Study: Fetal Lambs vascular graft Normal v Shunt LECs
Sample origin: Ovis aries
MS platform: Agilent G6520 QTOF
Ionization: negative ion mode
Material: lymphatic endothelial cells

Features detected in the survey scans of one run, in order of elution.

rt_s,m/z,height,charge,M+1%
1524,371.872,8.5e2,-,-
1525,216.921,1.4e3,-,-
1525,638.785,8.6e2,-,-
1525,177.038,7.8e2,-,-
1526,253.024,1.1e3,-,-
1526,233.039,9.6e2,-,-
1526,218.925,8.9e2,-,-
1526,445.233,7.9e2,-,-
1527,408.858,1.5e3,-,-
1527,257.924,1.2e3,-,-
1527,325.183,8.5e2,-,-
1528,416.873,1.2e3,-,-
1528,168.961,1.0e3,-,-
1528,490.801,9.3e2,-,-
1528,612.783,8.0e2,-,-
1529,580.811,9.3e2,-,-
1529,305.214,8.8e2,-,-
1530,413.859,1.0e3,-,-
1531,143.107,1.3e3,-,-
1531,353.854,9.4e2,-,-
1531,161.004,9.0e2,-,-
1531,227.200,8.3e2,-,-
1533,457.830,1.6e3,-,-
1534,1031.981,1.5e3,-,-
1534,116.071,8.7e2,-,-
1534,432.883,8.1e2,-,-
1534,163.007,7.7e2,-,-
1535,477.840,8.4e2,-,-
1535,319.230,8.2e2,-,-
1536,196.880,1.6e3,-,-
1536,372.869,1.1e3,-,-
1536,354.849,9.2e2,-,-
1536,220.925,8.6e2,-,-
1537,443.257,9.0e2,-,-
1538,517.853,1.0e3,-,-
1539,115.075,8.1e2,-,-
1540,458.831,1.2e3,-,-
1541,408.861,1.5e3,-,-
1541,256.232,1.2e3,-,-
1541,1062.018,9.8e2,-,-
